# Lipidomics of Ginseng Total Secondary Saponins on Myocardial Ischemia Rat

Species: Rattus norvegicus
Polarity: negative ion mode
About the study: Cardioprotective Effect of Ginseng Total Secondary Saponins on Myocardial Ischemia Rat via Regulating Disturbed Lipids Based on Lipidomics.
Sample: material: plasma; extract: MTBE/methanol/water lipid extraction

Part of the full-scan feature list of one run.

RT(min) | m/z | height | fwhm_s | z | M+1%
10.75 | 551.360 | 2.2e4 | 5 | 1 | 38
10.83 | 624.426 | 3.0e4 | 5 | 1 | 36
10.88 | 650.441 | 3.6e4 | 7 | 1 | 44
10.99 | 740.493 | 5.0e4 | 12 | 1 | 41
10.99 | 827.562 | 8.0e3 | 12 | - | -
11.01 | 853.578 | 2.0e4 | 12 | 1 | 53
11.01 | 621.438 | 7.9e3 | 5 | 1 | 42
11.12 | 621.402 | 1.1e4 | 5 | 1 | 38
11.14 | 638.441 | 8.3e3 | 7 | 1 | 38
11.30 | 879.478 | 7.0e3 | 4 | - | -
11.32 | 579.391 | 2.6e5 | 4 | 1 | 35
11.32 | 647.379 | 1.2e4 | 5 | - | -
11.35 | 605.407 | 1.3e4 | 5 | 1 | 42
11.43 | 652.457 | 4.5e4 | 5 | 1 | 33
11.46 | 678.472 | 1.2e4 | 7 | 1 | 38
11.59 | 564.345 | 2.5e4 | 5 | 1 | 33
11.66 | 761.545 | 8.9e3 | 5 | 1 | 49
11.74 | 723.503 | 2.6e4 | 17 | - | -
11.74 | 719.535 | 2.6e4 | 5 | 1 | 38
11.76 | 738.508 | 4.0e4 | 5 | 1 | 39
11.76 | 830.499 | 2.2e4 | 5 | 1 | 79
11.76 | 750.437 | 9.6e3 | 5 | - | -
11.76 | 855.504 | 9.2e3 | 5 | 1 | 56
11.76 | 574.452 | 7.3e3 | 4 | - | -
11.77 | 607.422 | 4.1e5 | 4 | 1 | 36
11.77 | 857.520 | 4.1e4 | 5 | 1 | 45
11.77 | 531.351 | 3.5e4 | 5 | 1 | 30
11.77 | 675.410 | 3.0e4 | 4 | 1 | 40
11.77 | 725.434 | 1.6e4 | 4 | 1 | 36
11.77 | 665.381 | 1.3e4 | 5 | - | -
11.77 | 723.419 | 1.2e4 | 4 | 1 | 37
11.77 | 743.397 | 1.1e4 | 3 | 1 | 29
11.77 | 752.454 | 1.0e4 | 4 | - | -
11.77 | 819.567 | 1.0e4 | 4 | 1 | 45
11.79 | 745.550 | 2.5e5 | 7 | 1 | 41
11.79 | 826.559 | 1.8e5 | 10 | 1 | 43
11.79 | 735.522 | 7.0e4 | 4 | 1 | 40
11.79 | 714.509 | 2.9e4 | 4 | 1 | 42
11.79 | 939.644 | 2.7e4 | 8 | 1 | 55
11.79 | 764.524 | 1.2e4 | 5 | 1 | 35
11.79 | 627.410 | 1.2e4 | 16 | 1 | 32
11.79 | 966.663 | 1.1e4 | 9 | 1 | 49
11.79 | 843.504 | 7.8e3 | 4 | - | -
11.79 | 670.418 | 6.5e3 | 3 | - | -
11.81 | 713.474 | 1.9e5 | 12 | 1 | 36
11.81 | 740.493 | 1.6e5 | 12 | 1 | 36
11.81 | 853.578 | 1.1e5 | 11 | 1 | 44
11.81 | 836.588 | 2.8e4 | 14 | 1 | 45
11.81 | 813.538 | 2.4e4 | 7 | 1 | 42
11.81 | 762.541 | 1.6e4 | 5 | 1 | 47
11.81 | 685.530 | 8.9e3 | 5 | - | -
11.83 | 600.391 | 1.4e4 | 17 | 1 | 41
11.83 | 724.507 | 9.9e3 | 28 | 1 | 19
11.83 | 803.510 | 8.8e3 | 5 | 1 | 44
11.86 | 898.562 | 4.0e4 | 5 | 1 | 64
11.88 | 881.520 | 5.9e4 | 5 | 1 | 51
11.88 | 848.546 | 1.5e4 | 8 | 1 | 56
11.92 | 798.531 | 1.1e4 | 4 | 1 | 29
11.92 | 762.508 | 7.2e3 | 5 | 1 | 48
11.94 | 771.567 | 8.8e3 | 4 | - | -
11.96 | 733.551 | 5.4e4 | 5 | 1 | 37
11.96 | 774.530 | 2.7e4 | 5 | 1 | 46
11.96 | 765.577 | 6.9e3 | 4 | - | -
11.97 | 942.549 | 1.2e4 | 7 | 1 | 37
11.97 | 836.546 | 1.1e4 | 4 | 1 | 60
11.97 | 864.532 | 8.3e3 | 7 | 1 | 60
11.99 | 857.518 | 7.1e5 | 5 | 1 | 46
11.99 | 874.561 | 2.5e5 | 5 | 1 | 55
11.99 | 925.508 | 2.7e4 | 5 | 1 | 52
11.99 | 428.759 | 2.3e4 | 5 | 2 | 50
11.99 | 437.280 | 8.9e3 | 5 | 2 | 54
11.99 | 915.478 | 7.6e3 | 4 | - | -
12.03 | 833.519 | 2.7e5 | 5 | 1 | 49
12.03 | 824.546 | 2.6e4 | 9 | 1 | 47
12.03 | 901.507 | 1.2e4 | 5 | 1 | 52
12.03 | 416.759 | 1.0e4 | 4 | 2 | 41
12.05 | 883.535 | 1.3e5 | 7 | 1 | 48
12.05 | 800.546 | 7.6e4 | 8 | 1 | 43
12.05 | 763.562 | 1.2e4 | 5 | 1 | 42
12.10 | 826.560 | 8.1e5 | 4 | 1 | 46
12.10 | 859.536 | 8.4e4 | 7 | 1 | 49
12.10 | 894.549 | 3.5e4 | 4 | 1 | 44
12.10 | 812.545 | 2.6e4 | 4 | 1 | 53
12.10 | 413.280 | 2.5e4 | 4 | 2 | 51
12.10 | 816.532 | 1.7e4 | 4 | 1 | 65
12.10 | 843.551 | 1.2e4 | 5 | - | -
12.10 | 766.541 | 1.1e4 | 5 | 1 | 58
12.14 | 918.549 | 3.1e4 | 8 | 1 | 58
12.14 | 840.532 | 2.7e4 | 7 | 1 | 46
12.14 | 867.552 | 1.4e4 | 8 | 1 | 57
12.16 | 850.560 | 1.7e6 | 5 | 1 | 49
12.16 | 788.545 | 5.1e4 | 6 | 1 | 41
12.16 | 425.280 | 5.0e4 | 6 | 2 | 64
12.16 | 425.286 | 1.5e4 | 4 | 2 | 35
12.19 | 747.565 | 2.1e6 | 6 | 1 | 44
12.19 | 687.545 | 5.0e4 | 6 | 1 | 38
12.19 | 871.535 | 3.9e4 | 6 | 1 | 41
12.19 | 737.537 | 2.3e4 | 7 | 1 | 46
12.21 | 764.556 | 2.3e4 | 7 | 1 | 41
12.21 | 635.453 | 2.0e4 | 5 | 1 | 49
12.22 | 909.551 | 1.6e5 | 4 | 1 | 48
12.22 | 876.577 | 1.0e5 | 5 | 1 | 47
12.22 | 815.554 | 4.6e4 | 7 | 1 | 45
12.22 | 847.535 | 1.6e4 | 5 | 1 | 36
12.22 | 750.529 | 1.3e4 | 5 | 1 | 41
12.22 | 741.496 | 8.4e3 | 11 | - | -
12.24 | 773.582 | 8.7e4 | 4 | 1 | 44
12.24 | 762.509 | 2.5e4 | 4 | 1 | 51
12.24 | 902.593 | 1.5e4 | 4 | - | -
12.24 | 814.562 | 1.3e4 | 4 | - | -
12.26 | 776.545 | 2.9e4 | 4 | 1 | 48
12.26 | 854.582 | 2.1e4 | 10 | - | -
12.28 | 826.560 | 2.0e6 | 5 | 1 | 48
12.28 | 413.280 | 5.9e4 | 5 | 2 | 58
12.28 | 894.548 | 4.8e4 | 4 | 1 | 48
12.28 | 816.533 | 2.9e4 | 4 | 1 | 46
12.28 | 766.540 | 2.1e4 | 5 | 1 | 57
12.28 | 843.551 | 1.9e4 | 4 | 1 | 46
12.28 | 413.285 | 1.7e4 | 5 | - | -
12.30 | 911.567 | 2.6e4 | 5 | 1 | 59
12.30 | 749.583 | 1.7e4 | 6 | 1 | 42
12.30 | 953.538 | 1.4e4 | 4 | 1 | 40
12.31 | 442.775 | 8.9e4 | 6 | 2 | 60
12.31 | 835.535 | 2.4e4 | 4 | 1 | 47
12.31 | 740.494 | 2.4e4 | 5 | - | -
12.31 | 826.540 | 1.6e4 | 7 | 1 | 15
12.33 | 885.549 | 3.0e6 | 6 | 1 | 51
12.33 | 401.280 | 6.2e4 | 3 | 1 | 11
12.33 | 442.781 | 2.7e4 | 5 | - | -
12.33 | 864.576 | 1.1e4 | 9 | - | -
12.36 | 802.560 | 2.8e6 | 7 | 1 | 45
12.36 | 742.540 | 4.1e4 | 7 | 1 | 41
12.36 | 792.532 | 3.0e4 | 9 | 1 | 42
12.36 | 819.551 | 2.4e4 | 10 | 1 | 40
12.36 | 401.285 | 2.4e4 | 7 | 2 | 36
12.36 | 803.598 | 1.0e4 | 5 | - | -
12.36 | 804.545 | 7.3e3 | 7 | - | -
12.38 | 861.550 | 1.8e5 | 7 | 1 | 56
12.39 | 761.582 | 1.5e4 | 5 | 1 | 45
12.39 | 738.508 | 1.5e4 | 5 | 1 | 67
12.41 | 828.575 | 8.1e5 | 5 | 1 | 45
12.41 | 852.576 | 1.3e5 | 15 | 1 | 55
12.41 | 870.548 | 4.2e4 | 10 | 1 | 52
12.41 | 414.288 | 2.9e4 | 6 | 2 | 45
12.41 | 810.528 | 1.6e4 | 6 | 1 | 56
12.41 | 764.545 | 1.5e4 | 5 | 1 | 38
12.41 | 818.547 | 1.4e4 | 6 | - | -
12.41 | 862.598 | 1.1e4 | 6 | 1 | 63
12.41 | 768.555 | 7.9e3 | 5 | - | -
12.43 | 746.514 | 3.9e4 | 5 | 1 | 51
12.43 | 896.564 | 2.1e4 | 6 | 1 | 54
12.43 | 845.566 | 1.1e4 | 5 | 1 | 51
12.43 | 414.293 | 6.6e3 | 4 | - | -
12.44 | 714.509 | 4.0e4 | 4 | 1 | 39
12.44 | 600.390 | 1.1e4 | 11 | - | -
12.44 | 764.524 | 7.7e3 | 6 | 1 | 62
12.44 | 741.497 | 6.8e3 | 11 | - | -
12.46 | 887.566 | 1.6e5 | 5 | 1 | 51
12.46 | 840.576 | 1.3e5 | 4 | 1 | 54
12.46 | 810.566 | 7.4e4 | 4 | 1 | 45
12.46 | 713.474 | 5.7e4 | 13 | 1 | 38
12.46 | 911.566 | 2.8e4 | 5 | 1 | 57
12.46 | 851.629 | 2.4e4 | 5 | 1 | 68
12.46 | 790.561 | 1.8e4 | 4 | 1 | 39
12.46 | 772.529 | 1.6e4 | 4 | 1 | 48
12.48 | 836.584 | 1.6e4 | 17 | 1 | 55
12.50 | 878.591 | 1.6e6 | 6 | 1 | 51
12.50 | 812.581 | 1.0e5 | 6 | 1 | 50
12.50 | 439.296 | 4.9e4 | 6 | 2 | 65
12.50 | 439.301 | 1.4e4 | 5 | 2 | 51
12.50 | 899.565 | 1.4e4 | 7 | 1 | 61
12.50 | 740.524 | 9.6e3 | 6 | 1 | 54
12.51 | 946.580 | 5.5e4 | 6 | 1 | 54
12.51 | 868.563 | 3.4e4 | 6 | 1 | 60
12.51 | 895.582 | 2.0e4 | 6 | 1 | 49
12.53 | 816.576 | 1.5e5 | 6 | 1 | 49
12.53 | 838.597 | 8.9e4 | 5 | 1 | 46
12.53 | 904.608 | 1.5e4 | 6 | 1 | 68
12.53 | 786.566 | 1.5e4 | 5 | 1 | 37
12.53 | 884.564 | 8.1e3 | 6 | - | -
12.55 | 788.582 | 2.7e4 | 5 | 1 | 55
12.55 | 715.472 | 1.8e4 | 15 | 1 | 36
12.55 | 864.613 | 7.8e3 | 9 | 1 | 51
12.57 | 778.560 | 5.5e5 | 5 | 1 | 40
12.57 | 775.597 | 2.6e5 | 5 | 1 | 43
12.57 | 722.514 | 6.0e4 | 4 | 1 | 44
12.57 | 913.582 | 5.1e4 | 4 | 1 | 52
12.57 | 846.548 | 2.7e4 | 4 | 1 | 41
12.57 | 842.593 | 1.4e4 | 7 | 1 | 37
12.57 | 843.585 | 1.3e4 | 4 | - | -
12.57 | 828.554 | 6.7e3 | 7 | - | -
12.58 | 748.530 | 2.3e4 | 7 | 1 | 49
12.58 | 790.540 | 2.2e4 | 4 | 1 | 51
12.58 | 795.551 | 1.5e4 | 4 | - | -
12.58 | 801.613 | 1.4e4 | 4 | 1 | 38
12.58 | 814.598 | 9.5e3 | 4 | 1 | 63
12.58 | 718.540 | 9.2e3 | 4 | - | -
12.58 | 715.577 | 8.0e3 | 4 | - | -
12.60 | 804.576 | 6.2e5 | 6 | 1 | 43
12.60 | 880.609 | 1.1e5 | 5 | 1 | 60
